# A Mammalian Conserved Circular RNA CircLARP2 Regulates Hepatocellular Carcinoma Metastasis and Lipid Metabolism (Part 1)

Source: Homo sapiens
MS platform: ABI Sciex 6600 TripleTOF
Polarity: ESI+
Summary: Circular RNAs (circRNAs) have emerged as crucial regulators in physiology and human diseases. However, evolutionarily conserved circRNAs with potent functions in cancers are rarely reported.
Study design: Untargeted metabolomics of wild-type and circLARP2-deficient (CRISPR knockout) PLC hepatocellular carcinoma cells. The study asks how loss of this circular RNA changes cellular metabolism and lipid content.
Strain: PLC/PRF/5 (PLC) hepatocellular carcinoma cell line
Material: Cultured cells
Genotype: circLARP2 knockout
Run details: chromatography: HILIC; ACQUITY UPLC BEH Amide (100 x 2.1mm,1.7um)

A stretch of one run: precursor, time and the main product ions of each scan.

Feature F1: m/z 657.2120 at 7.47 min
m/z 70.065 (54); 195.111 (54); 203.056 (54); 413.138 (54); 472.201 (54); 639.216 (109); 639.341 (54); 641.232 (54); 657.219 (1000).

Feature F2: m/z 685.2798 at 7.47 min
m/z 70.070 (250); 263.142 (1000); 263.153 (250); 315.154 (250); 355.059 (250); 356.064 (250); 430.095 (500); 607.312 (750); 641.257 (1000); 641.304 (750).

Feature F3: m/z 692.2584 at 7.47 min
m/z 70.068 (33); 71.066 (33); 367.193 (33); 546.203 (33); 690.196 (33); 692.254 (1000).

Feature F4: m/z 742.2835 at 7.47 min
m/z 70.067 (55); 498.215 (55); 623.248 (110); 641.236 (55); 692.232 (55); 742.289 (1000).

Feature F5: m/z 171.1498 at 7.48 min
m/z 56.048 (500); 80.968 (500); 83.055 (500); 84.062 (500); 96.060 (500); 96.067 (500); 97.062 (500); 97.073 (1000); 110.079 (750); 125.079 (750).

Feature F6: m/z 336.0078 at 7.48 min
m/z 84.047 (556); 126.056 (1000); 133.057 (278); 133.063 (278); 144.069 (139); 157.053 (139); 184.962 (139); 204.086 (139); 300.171 (139).

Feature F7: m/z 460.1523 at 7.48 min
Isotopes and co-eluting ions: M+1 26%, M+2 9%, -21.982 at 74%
m/z 70.063 (102); 119.080 (102); 129.101 (102); 157.094 (102); 226.075 (102); 239.062 (102); 244.151 (102); 257.064 (204); 331.104 (204); 460.156 (1000).

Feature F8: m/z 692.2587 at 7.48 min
m/z 70.060 (1000); 112.046 (1000); 293.147 (1000); 369.021 (1000); 428.011 (1000); 465.977 (1000); 546.177 (1000).

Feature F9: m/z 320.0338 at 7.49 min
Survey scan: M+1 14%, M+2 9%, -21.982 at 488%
m/z 84.079 (500); 161.069 (500); 201.019 (500); 275.017 (1000).

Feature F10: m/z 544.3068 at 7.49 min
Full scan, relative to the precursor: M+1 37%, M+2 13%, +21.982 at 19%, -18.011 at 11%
m/z 129.101 (262); 136.064 (393); 218.146 (262); 297.179 (393); 297.196 (262); 327.163 (262); 386.246 (393); 429.029 (262); 526.280 (262); 544.314 (1000).

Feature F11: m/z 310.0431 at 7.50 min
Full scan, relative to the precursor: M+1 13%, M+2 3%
m/z 70.063 (500); 84.042 (1000); 85.028 (500); 96.048 (500); 97.024 (1000); 98.060 (500); 110.070 (1000); 114.052 (1000); 148.060 (1000); 208.062 (1000).

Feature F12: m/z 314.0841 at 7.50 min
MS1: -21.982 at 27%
m/z 72.080 (500); 198.073 (500); 226.054 (500); 252.075 (1000); 296.059 (500); 314.080 (1000).

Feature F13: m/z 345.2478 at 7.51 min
m/z 58.063 (186); 58.071 (186); 70.067 (372); 72.082 (186); 84.082 (279); 129.102 (279); 171.140 (1000); 213.103 (279); 217.118 (465); 345.244 (279).

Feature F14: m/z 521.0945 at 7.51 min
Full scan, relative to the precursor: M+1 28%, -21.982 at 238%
m/z 221.043 (123); 233.000 (123); 260.094 (246); 278.050 (123); 279.063 (246); 279.080 (123); 296.083 (123); 362.050 (246); 392.064 (613); 521.096 (1000).

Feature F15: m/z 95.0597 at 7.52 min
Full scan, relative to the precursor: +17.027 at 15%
m/z 95.055 (1000).

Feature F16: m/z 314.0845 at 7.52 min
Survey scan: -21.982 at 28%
m/z 193.048 (1000); 226.066 (1000); 296.049 (1000); 296.078 (1000).

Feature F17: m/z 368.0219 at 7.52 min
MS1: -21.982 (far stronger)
m/z 70.065 (250); 101.059 (250); 110.070 (500); 111.060 (250); 134.036 (500); 142.943 (1000); 156.020 (500); 156.072 (750); 235.118 (500); 256.992 (500).

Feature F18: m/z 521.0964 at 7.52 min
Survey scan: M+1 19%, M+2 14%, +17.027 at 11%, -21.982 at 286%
m/z 70.068 (291); 248.000 (291); 260.071 (291); 260.085 (436); 278.083 (291); 279.082 (291); 392.045 (1000); 392.070 (436); 401.221 (291); 476.093 (291).

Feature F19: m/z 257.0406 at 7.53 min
m/z 43.016 (333); 44.047 (333); 61.028 (333); 81.034 (667); 90.056 (1000); 110.067 (667); 111.048 (667); 114.060 (667); 122.999 (667); 212.042 (1000).

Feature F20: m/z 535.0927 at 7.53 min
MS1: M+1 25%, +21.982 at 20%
m/z 70.063 (48); 95.026 (48); 96.052 (48); 112.056 (1000); 212.042 (191); 228.086 (96); 228.101 (143); 324.062 (395); 324.100 (96); 332.153 (96).

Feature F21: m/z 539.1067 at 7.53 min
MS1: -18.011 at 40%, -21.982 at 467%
m/z 186.074 (84); 187.112 (84); 231.989 (84); 232.998 (168); 247.094 (168); 300.113 (84); 377.052 (84); 401.049 (168); 401.066 (84); 419.058 (1000).

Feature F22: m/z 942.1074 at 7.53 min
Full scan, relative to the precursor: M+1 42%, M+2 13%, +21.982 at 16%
m/z 136.061 (89); 330.069 (123); 613.036 (77); 693.046 (26); 789.013 (33); 789.065 (37); 807.011 (33); 924.121 (33); 939.180 (26); 942.115 (1000).

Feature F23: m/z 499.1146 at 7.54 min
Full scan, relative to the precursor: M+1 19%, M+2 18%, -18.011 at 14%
m/z 130.051 (297); 177.028 (535); 192.024 (396); 194.047 (1000); 211.014 (396); 231.039 (396); 235.029 (396); 267.036 (396); 370.072 (523); 424.078 (866).

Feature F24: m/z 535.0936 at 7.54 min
m/z 112.049 (1000); 212.040 (102); 228.093 (51); 323.051 (51); 324.059 (294); 324.074 (102).

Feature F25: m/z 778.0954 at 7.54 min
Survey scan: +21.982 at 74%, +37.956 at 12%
m/z 212.046 (1000); 616.063 (86).

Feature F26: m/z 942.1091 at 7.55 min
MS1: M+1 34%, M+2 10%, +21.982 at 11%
m/z 136.062 (80); 330.062 (92); 613.054 (39); 613.088 (25); 789.013 (32); 789.061 (36); 789.084 (25); 807.051 (20); 924.070 (20); 942.106 (1000).

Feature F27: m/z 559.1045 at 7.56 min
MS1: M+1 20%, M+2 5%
m/z 136.062 (524); 348.069 (1000).

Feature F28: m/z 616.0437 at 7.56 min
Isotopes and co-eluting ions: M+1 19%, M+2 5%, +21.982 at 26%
m/z 114.069 (44); 212.046 (1000).

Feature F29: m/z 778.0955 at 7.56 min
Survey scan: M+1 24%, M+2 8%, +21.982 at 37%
m/z 212.040 (1000); 616.028 (95).

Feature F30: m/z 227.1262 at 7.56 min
m/z 57.037 (500); 69.035 (250); 96.007 (250); 96.041 (250); 97.026 (1000); 113.030 (500); 114.064 (500); 167.043 (500); 167.048 (250).
